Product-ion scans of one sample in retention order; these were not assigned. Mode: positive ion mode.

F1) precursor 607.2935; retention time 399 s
m/z|I
60.0502|23.30
70.0670|31.45
71.0751|19.01
101.0747|15.11
200.1467|42.52
216.0998|88.37
217.1080|33.21
221.0979|33.52
250.1035|47.55
263.1466|36.57
279.1075|50.20
344.1610|55.78
345.1378|41.89
379.1268|43.91
379.1667|43.91
464.1246|64.75
492.2110|75.00
492.2262|100.00
510.2015|50.91
589.2510|72.94
589.2955|72.94

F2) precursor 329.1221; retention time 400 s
m/z|I
72.0811|5.89
84.0456|4.95
89.0411|16.00
98.9851|16.46
117.0345|21.18
145.0283|54.83
149.0633|15.01
177.0540|100.00
182.0835|4.16
183.1123|3.13
184.1206|4.18
285.1233|5.21

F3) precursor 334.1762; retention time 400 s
m/z|I
70.0665|78.56
84.0417|4.48
91.0567|6.22
120.0835|24.99
128.0472|5.53
141.0982|19.35
169.1057|9.53
174.0912|8.59
263.1404|100.00
274.0869|10.78
288.1350|8.29
316.1052|5.79
316.1315|8.69

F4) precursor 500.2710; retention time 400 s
m/z|I
70.0682|12.88
72.0821|6.98
86.0898|9.24
136.0745|5.16
159.0760|9.77
169.1311|7.20
187.0695|22.52
215.1376|100.00
286.1393|3.74
339.2035|8.15

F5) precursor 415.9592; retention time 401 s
m/z|I
69.0358|7.93
70.0681|75.76
84.0437|8.76
86.0957|13.29
91.0548|4.56
119.0479|5.21
136.0729|100.00
199.1099|13.48
211.1267|34.68
237.1056|22.05
249.1269|30.16
249.1559|30.16
398.1308|85.77

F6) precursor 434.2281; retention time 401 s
m/z|I
115.0508|5.10
143.0468|17.99
146.0568|7.66
161.0577|25.12
176.0692|22.07
178.0871|100.00
185.0876|4.31
187.1226|19.49
229.1547|56.15
303.1262|11.03
434.2278|34.67

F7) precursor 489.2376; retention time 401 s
m/z|I
70.0626|9.23
70.0695|25.71
71.0680|5.58
86.1016|10.23
116.0733|14.26
136.0771|7.72
158.0951|2.77
159.0975|8.34
213.1205|35.42
217.1328|35.74
245.0938|13.81
245.1100|58.54
263.1117|3.58
397.1507|39.55
397.1858|13.18
435.1589|4.60
471.1673|19.15
489.2321|100.00

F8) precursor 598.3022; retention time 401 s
m/z|I
70.0672|26.73
84.0476|7.32
136.0774|27.93
199.0830|16.89
209.0882|37.51
226.1166|90.04
229.1418|18.13
230.1497|18.17
231.1131|24.27
231.1576|42.47
238.0867|18.48
240.1227|18.56
245.1288|100.00
332.1235|29.10
370.1684|46.07
373.1696|46.27
390.1715|23.65
462.1837|68.67
462.2126|60.06
506.1749|71.82
506.2150|53.90

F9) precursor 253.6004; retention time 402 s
m/z|I
56.9657|15.54
69.0758|15.28
70.0653|51.95
84.0488|33.72
91.0478|4.39
91.0599|4.39
96.0147|22.52
97.9919|13.66
124.0063|25.61
134.0917|21.30
138.0873|10.80
139.9989|100.00
149.9854|14.07
154.0228|17.11
162.0577|11.71
163.1212|11.74
163.1302|5.87
185.0211|6.26
206.0897|13.20
209.1284|79.79
221.0563|75.20
231.0864|55.91

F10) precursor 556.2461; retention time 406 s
m/z|I
130.0669|13.17
143.0746|6.65
144.0795|7.85
146.0593|7.06
158.0966|60.25
159.1009|27.51
168.0788|12.99
188.0715|17.93
189.0722|10.33
191.0801|22.89
192.0880|16.97
214.0867|35.57
215.0904|21.01
231.1124|100.00
232.1176|72.36
307.1235|11.21
307.1348|5.85
308.1345|16.85
325.1391|34.03
326.1447|55.96
515.1367|6.63
556.2461|8.86

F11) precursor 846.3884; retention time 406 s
m/z|I
158.1025|4.46
231.1121|11.29
233.1368|4.84
234.1300|5.99
240.0963|7.80
253.0943|5.34
261.1193|5.42
337.1592|4.11
376.1859|37.55
377.1878|28.69
472.1977|4.05
473.2225|8.92
500.2153|11.68
501.2150|24.80
522.1936|5.11
598.2852|6.38
615.2673|32.67
615.2982|4.63
616.1720|4.63
616.2045|6.11
616.2838|100.00
846.3760|24.96

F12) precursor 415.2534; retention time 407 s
m/z|I
82.0683|17.68
84.0784|20.45
86.0991|10.35
110.0625|21.94
110.0698|5.85
127.1228|3.14
129.1046|22.17
137.0544|9.79
138.0561|3.27
138.0644|6.55
157.1322|13.98
158.0981|42.07
159.0815|3.52
168.0785|3.61
185.1020|3.79
188.0591|3.82
214.0857|20.40
231.1092|4.24
284.1567|9.40
304.9963|9.74
397.2372|100.00

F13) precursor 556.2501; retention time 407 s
m/z|I
130.0638|11.16
143.0722|11.70
144.0751|8.13
158.0966|61.62
159.1004|40.58
168.0792|17.49
169.0852|9.30
188.0694|13.93
189.0734|18.10
191.0855|12.43
192.0853|22.42
214.0870|27.47
215.0918|20.91
231.1126|100.00
232.1149|71.83
307.1227|23.73
308.1278|17.16
325.1424|59.57
326.1396|59.47
358.0546|9.97
520.1645|6.87
556.2457|37.26

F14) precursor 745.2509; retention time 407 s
m/z|I
130.0602|8.97
158.0968|36.67
214.0839|14.84
230.1096|30.87
231.1023|10.70
231.1190|21.97
301.1436|10.23
358.0520|47.87
372.2280|9.79
386.0896|26.54
400.2149|27.51
400.2382|14.08
494.1374|11.27
514.1422|8.62
515.1300|100.00
515.1511|61.43
515.1923|8.64
515.2643|25.91
515.2894|11.80
521.1450|8.69
613.1896|9.42
630.1956|9.55

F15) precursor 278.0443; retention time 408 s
m/z|I
55.9391|23.86
56.9507|12.84
72.9392|77.83
87.9622|19.95
91.0564|4.06
102.9495|8.63
108.0460|13.27
112.1099|9.01
114.9462|41.04
115.9555|100.00
119.9506|13.98
120.0511|4.66
126.9449|28.76
129.0001|21.74
135.0065|4.94
136.0772|29.76
145.9701|10.28
156.9604|21.31
163.9782|49.02
176.0186|11.29
176.0757|5.64
232.0846|19.43

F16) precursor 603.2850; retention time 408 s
m/z|I
144.0801|6.32
158.0968|41.33
159.0976|16.33
168.0815|14.06
169.0882|6.85
187.1248|3.39
188.0722|14.44
189.0750|20.73
214.0895|20.81
215.0910|19.92
231.0916|5.65
231.1146|100.00
232.1156|51.66
585.2991|4.50

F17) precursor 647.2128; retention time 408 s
m/z|I
149.9993|5.26
158.0987|21.62
159.1037|9.49
168.0751|22.29
188.0695|4.42
215.0887|12.61
230.0938|3.26
231.1159|26.15
371.1293|16.56
471.1531|9.33
515.1284|100.00

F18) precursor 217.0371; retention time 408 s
m/z|I
55.0577|9.50
56.9676|41.89
77.0410|3.75
83.0482|7.78
84.9608|100.00
97.9708|21.13
153.0144|10.57
153.0212|39.62
155.0678|21.28
169.0876|11.11
173.1109|5.62
199.1084|24.11

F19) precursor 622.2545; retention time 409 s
m/z|I
130.0693|4.36
144.0736|3.06
154.0617|4.75
158.0949|27.08
168.0783|5.37
188.0720|13.92
214.0849|22.28
215.0910|7.01
231.1131|100.00
232.1151|6.79
392.2253|5.05

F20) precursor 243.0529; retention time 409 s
m/z|I
53.9444|9.01
56.9659|20.85
64.9707|7.42
66.9873|47.73
68.0563|7.60
70.0657|19.26
71.9531|5.21
91.0533|4.39
110.9749|100.00
115.0562|16.46
153.0847|15.19
160.1051|23.30
160.1176|27.20
187.1220|65.09

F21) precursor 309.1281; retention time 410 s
m/z|I
69.0744|12.37
70.0680|12.95
87.0064|8.45
89.0004|5.50
112.9917|5.50
114.9954|40.82
116.9910|100.00
120.0789|7.09
131.0009|39.11
133.0074|26.81
135.0046|88.13
175.0515|18.84
177.0527|44.41
184.0880|5.27
189.0578|9.79
195.0625|30.57
207.0673|18.63
217.0626|5.72
261.1231|8.37
263.0709|12.60
263.1251|58.64
289.1145|19.81

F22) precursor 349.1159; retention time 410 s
m/z|I
56.9648|25.81
72.9634|11.27
84.9611|31.71
110.9762|9.27
115.0004|13.37
123.0062|6.51
125.0267|10.66
133.0077|16.92
143.0382|46.24
153.0216|100.00
171.0311|52.59
175.0566|21.35
180.0804|9.84
199.0250|12.41
217.0371|93.70
229.1080|6.66
254.0744|9.35
257.1049|80.91
261.1249|10.66
303.0918|7.66
303.1109|44.68
321.1314|13.15

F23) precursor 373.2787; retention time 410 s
m/z|I
70.0719|12.07
72.0842|17.96
73.0506|32.79
74.0464|15.71
84.0484|19.38
86.0993|27.66
87.0973|12.56
102.0507|17.48
129.0997|40.41
132.1052|23.21
159.0993|19.40
168.0811|14.95
214.0952|16.88
242.0766|11.96
250.9663|13.71
252.9660|53.37
260.2043|15.50
267.0223|34.55
268.9998|100.00
283.0461|30.74
327.1910|22.61
357.0734|89.01

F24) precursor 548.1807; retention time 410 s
m/z|I
143.0704|46.00
156.0817|20.58
157.0885|68.85
158.0936|93.21
159.1118|39.84
183.0937|44.58
185.1052|26.15
188.0732|26.37
201.1257|23.36
214.0818|29.86
215.0773|20.14
231.1121|100.00
239.0297|16.98
268.0302|17.98
286.0275|27.86
286.0460|74.32
318.2003|41.65
355.0442|93.16
372.1086|23.84
396.1365|21.86
415.9677|28.00
416.1046|16.81

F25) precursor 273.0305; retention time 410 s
m/z|I
55.9382|44.75
56.9450|20.91
56.9719|26.15
70.0680|17.40
71.9303|7.84
72.9392|19.73
99.9337|20.78
100.9275|18.57
117.9595|10.03
128.9522|70.80
128.9761|20.98
129.0050|10.49
139.0787|16.35
153.9964|57.32
158.9757|52.39
183.0924|100.00
185.0571|25.12
192.0877|12.81
195.0900|12.90
209.0394|20.03
229.1059|55.91
255.1010|14.76

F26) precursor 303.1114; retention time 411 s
m/z|I
56.9682|38.99
82.9811|11.54
86.0997|7.06
123.0129|4.21
125.0294|11.33
143.0414|24.24
144.0758|3.04
153.0214|100.00
158.1112|9.56
159.1029|15.98
162.0267|9.67
168.0749|3.28
171.0283|6.63
171.0338|16.56
196.0679|10.64
257.0567|50.78
257.0940|4.06
257.1159|14.22
275.0746|12.61
285.1037|19.25

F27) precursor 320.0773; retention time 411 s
m/z|I
56.9668|11.34
70.0674|100.00
72.9356|8.55
80.0494|8.96
87.1045|4.67
102.9443|5.08
119.0849|16.39
120.0858|10.97
127.0843|22.58
127.0906|25.42
155.0807|6.23
159.0042|12.63
159.0807|12.63
176.0193|19.93
183.0840|6.77

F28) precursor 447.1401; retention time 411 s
m/z|I
70.0690|8.36
72.0794|14.83
86.0978|9.27
126.0566|11.21
143.0309|8.96
143.0638|20.90
143.0760|8.96
147.0649|21.19
158.0981|100.00
170.0567|9.77
171.0344|13.06
189.0801|13.73
214.0828|10.96
217.0778|57.03
223.0547|44.75
231.1031|22.77
231.1626|15.19
269.0539|55.27
269.0770|16.38
316.1485|19.97
387.0710|19.64
401.1431|37.50

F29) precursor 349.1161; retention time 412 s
m/z|I
56.9669|27.15
84.9594|22.16
114.9958|10.74
125.0306|13.44
133.0083|26.95
143.0372|53.27
153.0218|100.00
157.0385|11.72
171.0331|50.39
175.0521|21.20
208.0702|13.49
211.0923|23.29
217.0400|97.95
229.1103|13.15
257.1023|60.69
261.1216|10.79
271.1116|8.80
275.1073|27.69
289.1074|10.22
289.1241|17.03
303.1165|30.22
331.1453|26.73

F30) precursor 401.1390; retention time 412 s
m/z|I
124.9720|9.05
130.0634|9.23
136.9196|9.47
136.9340|21.31
143.0376|14.51
143.0722|18.15
154.9826|11.33
156.0761|12.63
158.0957|100.00
163.0369|10.33
167.0801|10.46
182.0266|10.92
189.1192|16.70
222.9980|12.08
223.0468|33.23
225.0702|12.14
241.0629|23.56
269.0130|14.93
269.0497|41.48
269.0663|18.25
355.1365|19.07
357.1233|15.30

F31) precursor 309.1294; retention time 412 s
m/z|I
70.0671|12.70
84.0435|8.45
115.0002|19.76
116.9932|75.98
131.0021|20.59
133.0077|14.78
135.0047|100.00
141.0306|7.61
144.9955|5.79
157.0399|7.03
159.0436|6.06
175.0513|30.74
177.0080|10.13
177.0497|49.95
195.0622|19.53
207.0611|38.62
217.0807|12.40
245.1103|7.53
245.1423|6.27
261.1249|9.06
263.1245|42.77
289.1121|10.90

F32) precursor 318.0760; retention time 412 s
m/z|I
55.9375|54.05
71.9320|11.64
72.9386|34.96
74.9566|16.53
86.0986|20.43
89.9417|34.91
119.9497|11.76
124.9710|24.01
127.9945|29.69
128.9646|15.59
129.0004|12.88
142.9786|58.30
158.0026|79.69
167.0128|13.88
171.9807|12.52
176.0148|61.43
185.9959|21.15
204.0120|11.93
205.1202|15.38
211.0036|38.13
226.0641|100.00
262.0806|25.12

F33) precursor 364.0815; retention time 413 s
m/z|I
55.9360|25.61
72.9416|20.19
89.9411|16.31
120.0836|24.72
124.9720|34.59
126.9519|24.21
127.9885|17.02
142.9778|34.69
156.0832|24.16
158.0038|56.45
158.0994|24.32
176.0152|59.72
185.9508|14.65
203.9713|15.34
211.0119|18.73
214.0156|12.57
221.1281|25.56
226.0673|100.00
254.0644|25.68
262.0898|59.13
272.0546|21.26
290.0788|58.40

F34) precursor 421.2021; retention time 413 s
m/z|I
70.0658|21.90
114.9981|38.35
133.0072|42.36
147.0709|7.05
157.0425|9.72
175.0535|100.00
205.0737|11.10
207.1084|5.58
211.0509|5.63
217.1236|5.71
225.0892|11.63
253.1061|52.39
258.0894|12.45
261.1162|12.52
261.1274|29.52
289.1209|72.36
289.1541|9.89
357.0205|10.99
357.1525|7.32

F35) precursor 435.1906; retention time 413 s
m/z|I
56.9668|17.37
72.0861|9.04
120.0824|9.72
125.0238|7.93
143.0369|41.53
153.0228|76.95
171.0356|48.49
188.0758|12.98
191.1168|13.09
211.1023|20.63
217.0280|13.94
217.0399|25.27
229.1082|47.46
231.1028|19.79
239.0870|10.97
257.1054|100.00
285.0995|9.99
302.9909|8.24
303.1133|93.12
321.1303|10.60
325.1263|8.53
417.2198|9.67

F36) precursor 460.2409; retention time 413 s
m/z|I
86.0999|27.47
114.0533|19.76
129.1052|12.62
147.0803|17.96
173.1310|14.61
181.0701|19.92
199.0751|15.66
200.1039|26.17
201.0913|31.49
216.0924|84.33
237.1349|51.32
242.1414|11.52
242.1567|51.86
243.1291|23.08
260.1603|44.78
268.9802|12.14
283.1275|31.13
330.1497|20.18
347.1921|100.00
368.1495|35.50
425.1853|22.90
460.2435|31.76

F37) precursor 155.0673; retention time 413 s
m/z|I
55.0576|8.89
55.9385|16.42
62.9830|3.17
67.9372|13.16
68.0528|3.29
72.9372|100.00
72.9433|28.98
79.0557|3.55
81.0704|26.95
91.0522|3.81
113.9670|17.04
119.0658|17.42

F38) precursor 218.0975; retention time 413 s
m/z|I
56.0524|11.07
56.9668|77.69
62.9865|12.71
66.9869|37.16
69.0719|58.15
70.0678|17.53
71.9534|36.57
77.0169|16.06
84.0851|20.34
89.0004|16.27
91.0539|9.41
98.0996|18.30
110.9759|92.82
114.9979|40.94
116.9912|82.18
124.9912|54.98
125.0295|16.53
143.0381|19.15
144.0995|20.70
153.0237|100.00
171.0357|30.62
200.1303|78.17

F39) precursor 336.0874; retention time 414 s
m/z|I
55.9397|6.22
71.9315|4.70
73.9473|14.29
74.9550|9.59
94.0678|8.06
115.0017|22.29
116.0028|11.94
120.0835|3.04
133.0044|12.78
142.9778|6.63
149.0243|6.77
158.0066|27.86
176.0164|73.54
204.0520|7.92
204.0620|29.69
205.0564|7.93
223.0720|37.26
226.0645|100.00
290.1246|49.56
292.1222|9.47

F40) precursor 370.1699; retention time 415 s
m/z|I
57.0337|7.90
57.0720|22.58
72.0836|4.44
73.0320|5.59
85.0649|16.28
86.0984|3.64
95.0149|8.92
103.0789|10.62
110.0589|6.86
113.0239|4.17
121.0822|5.76
141.0225|24.07
150.0821|3.20
154.0814|6.49
158.1014|3.29
159.1017|100.00
177.1105|37.26

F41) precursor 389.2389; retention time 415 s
m/z|I
72.0788|13.33
72.0835|20.74
73.0482|41.77
74.0577|24.04
86.0932|25.90
129.0562|15.86
141.0637|20.73
168.1078|13.57
185.1732|14.25
201.1223|19.80
207.0313|25.12
210.9561|15.21
212.1400|15.25
231.1723|34.50
250.9763|22.12
266.9941|54.20
267.0154|17.11
268.0020|100.00
282.0411|23.45
355.0622|13.16
356.0666|32.93
356.0833|26.34

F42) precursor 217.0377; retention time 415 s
m/z|I
56.9661|45.26
71.9531|32.37
78.9853|3.23
84.9585|100.00
96.9973|21.47
97.9671|3.60
143.0410|21.73
153.0196|92.14
171.0252|9.50
171.0345|4.75
173.0800|23.90

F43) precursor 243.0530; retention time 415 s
m/z|I
53.9402|4.75
56.9679|24.40
66.9892|31.76
71.9536|13.71
84.0477|29.64
110.9763|100.00
153.0219|65.72
168.0777|16.77
169.0626|12.61
170.0460|18.97

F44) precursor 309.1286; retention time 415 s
m/z|I
70.0695|7.54
114.9989|35.25
116.9922|73.88
131.0009|46.73
133.0069|22.50
135.0041|100.00
157.0472|8.78
159.0263|7.57
175.0543|26.34
177.0074|12.65
177.0487|68.80
189.0495|9.63
195.0620|20.96
207.0619|20.87
207.0784|11.52
245.1293|10.96
261.1401|12.93
263.0836|18.65
263.1219|78.12
271.1188|9.88
289.1148|6.81
289.1270|8.50

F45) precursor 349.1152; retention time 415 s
m/z|I
55.9404|6.65
56.9686|24.32
70.0676|8.51
84.9601|17.57
114.9954|17.71
125.0296|22.73
133.0115|13.92
143.0373|36.33
153.0233|100.00
157.0450|7.17
171.0316|57.08
180.0818|10.23
182.0838|12.01
211.0879|13.84
217.0391|72.56
229.1113|25.00
243.0788|7.92
257.1088|45.75
275.1155|16.86
289.1220|21.61
303.1068|17.70
303.1277|13.27

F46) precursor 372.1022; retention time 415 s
m/z|I
73.0490|25.10
84.0454|8.03
86.0950|10.66
132.1034|6.29
169.0635|5.69
222.9391|8.17
223.0656|8.17
241.0806|8.50
249.9740|6.06
249.9882|17.31
250.9686|15.60
251.9709|42.58
266.0286|20.53
266.9942|53.47
267.9997|100.00
282.0540|35.84
312.1337|7.73
326.1638|19.76
326.1994|11.86
354.1385|9.27
354.1988|15.45
356.0691|46.26

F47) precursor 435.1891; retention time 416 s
m/z|I
56.9672|19.24
123.0093|4.64
125.0293|13.44
143.0390|28.64
153.0220|28.37
171.0317|55.86
187.0601|4.29
189.0360|11.50
191.1227|7.23
193.0915|4.36
199.1132|4.43
211.1002|13.67
219.1120|16.25
229.1010|11.08
229.1181|18.20
257.1083|100.00
258.0964|6.72
275.1101|7.81
285.1047|14.12
301.1260|5.44
303.1102|70.65
435.1895|19.63

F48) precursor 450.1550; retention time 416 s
m/z|I
89.9386|8.73
119.9528|18.90
126.9491|14.26
128.9582|15.67
142.9800|24.77
156.9546|28.83
156.9917|18.74
158.0011|17.36
171.9760|9.05
176.0141|21.37
211.0052|26.73
213.0209|63.67
226.0645|100.00
254.0602|11.00
259.0293|31.47
262.0882|98.54
272.0698|34.16
274.0920|15.23
290.0643|9.80
290.0814|74.27
318.0794|77.98
337.1113|8.45

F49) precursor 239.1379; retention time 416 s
m/z|I
67.0540|4.08
69.0722|16.55
82.0682|6.77
82.0746|9.02
83.9750|25.10
84.0823|47.95
86.0951|9.24
91.0525|16.63
98.0614|19.73
110.9680|10.49
124.0522|11.10
132.0846|51.51
147.0990|24.16
148.1115|100.00
166.1228|6.42
175.1254|65.92
193.0943|13.84
211.1486|65.14

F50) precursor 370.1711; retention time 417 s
m/z|I
57.0720|33.74
70.0652|5.18
82.0727|4.21
85.0299|7.14
85.0666|17.85
110.0562|3.25
110.0634|12.18
113.0170|3.29
127.0901|6.98
128.0768|7.01
138.0544|5.46
138.0801|14.55
141.0170|10.11
159.0263|15.61
159.1011|100.00
177.1043|36.06
177.9945|6.20
187.0223|8.47
235.1517|7.12

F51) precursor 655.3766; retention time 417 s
m/z|I
70.0689|6.04
84.0470|3.69
86.0971|9.34
130.0494|4.14
143.1191|4.82
147.0753|18.52
171.1120|14.76
181.0966|4.34
227.0978|6.68
242.1517|16.93
244.1286|100.00
284.1832|10.86
284.1963|9.51
299.1673|4.18
354.1634|6.07
354.1882|13.65
355.1685|15.19
372.1755|24.68
372.1958|4.66
384.2426|4.74
412.2495|8.18
485.2716|7.10

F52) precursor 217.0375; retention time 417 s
m/z|I
55.0567|5.89
56.9656|57.91
71.9561|26.93
84.9609|100.00
87.0122|14.81
101.0529|42.55
110.9725|11.15
112.9533|5.62
125.0287|65.09
128.9472|12.02
143.0460|6.33
153.0196|26.20
199.1110|22.40

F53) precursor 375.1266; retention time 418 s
m/z|I
56.9676|3.77
72.0828|6.37
86.0975|18.54
110.9740|5.26
120.0831|6.16
137.0630|2.93
143.0367|11.21
158.0771|6.28
170.0466|3.26
185.1618|37.18
185.1791|5.10
195.0889|7.85
213.0904|10.03
213.1611|21.89
231.1674|13.29
241.0981|3.88
243.0600|5.84
252.9664|7.95
283.0352|4.20
330.2321|2.27
357.1130|16.53
375.1210|100.00

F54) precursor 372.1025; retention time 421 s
m/z|I
70.0683|8.01
73.0488|42.04
74.0502|16.47
129.0629|13.59
149.0387|9.74
191.0016|8.81
208.0355|13.79
223.0843|9.53
249.9778|11.35
249.9902|18.91
250.9645|34.11
251.9668|56.93
266.0170|27.29
267.0025|50.83
268.0015|100.00
282.0505|28.12
308.1110|8.40
327.0862|11.54
349.1554|17.87
355.1180|21.03
356.0570|53.71
356.0818|33.11

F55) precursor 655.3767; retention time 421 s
m/z|I
70.0662|3.31
86.0977|6.56
130.0492|5.48
131.1186|5.18
143.1238|5.41
147.0775|20.52
171.1146|8.14
181.0966|4.57
208.1142|8.16
239.1894|3.94
242.1527|16.75
244.1297|100.00
284.1956|27.56
354.1797|10.65
355.1632|6.40
372.1854|4.37
384.2534|6.65
412.2387|5.74
412.2645|18.38
468.2424|16.53
485.2840|4.99
655.3704|99.46

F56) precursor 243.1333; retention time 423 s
m/z|I
56.0521|16.74
67.0576|3.25
84.0459|100.00
85.0513|3.12
86.0984|70.51
132.1033|25.39
179.0577|6.64
180.0797|10.65
197.1251|16.25
243.1346|5.67

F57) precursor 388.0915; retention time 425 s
m/z|I
73.0478|31.76
86.0954|13.83
129.0532|27.59
133.0153|13.06
155.9757|14.14
181.0107|23.69
209.9857|16.41
222.9427|16.91
231.0441|13.38
233.0765|18.53
239.9884|17.54
248.9851|22.42
250.9694|40.36
265.0092|22.22
266.9959|100.00
281.0548|33.42
281.1030|17.30
298.0519|30.40
328.0760|18.23
355.0693|87.45
370.1241|14.53
371.0954|14.54

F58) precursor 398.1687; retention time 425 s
m/z|I
70.0666|46.59
86.0979|44.97
110.0630|30.14
135.0367|64.70
138.0518|100.00
144.0758|8.62
170.1101|9.37
188.0951|68.94
190.1475|29.72
196.1371|62.38
213.0588|41.95
221.0656|42.72
223.1398|32.20
266.0940|36.33
285.1548|60.63
292.0426|49.08
297.0477|12.38
326.1162|38.91
334.1819|26.27
334.2065|39.39
380.1941|86.83
398.1696|88.15

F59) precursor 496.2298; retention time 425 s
m/z|I
70.0686|11.06
86.0977|24.51
120.0834|14.48
190.1037|36.44
195.1088|18.45
225.1212|39.63
254.1474|63.16
358.1273|100.00
461.1487|85.11
478.2022|86.67

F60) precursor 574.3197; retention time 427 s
m/z|I
70.0661|6.74
136.0677|5.12
151.0813|3.60
173.1282|7.70
197.0939|8.22
201.1227|12.45
213.1243|100.00
216.1018|4.30
235.1485|13.35
263.1358|17.80
270.9653|4.82
314.0026|7.78
332.0220|8.00
332.1210|5.33
332.1956|16.00
332.2224|24.01
433.1109|6.09
476.1569|9.58
556.1464|13.81
574.3210|26.29

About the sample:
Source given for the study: vinegar
Acquired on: Agilent 5977B,  TripleTOF5600
Material: commercial vinegar
Study: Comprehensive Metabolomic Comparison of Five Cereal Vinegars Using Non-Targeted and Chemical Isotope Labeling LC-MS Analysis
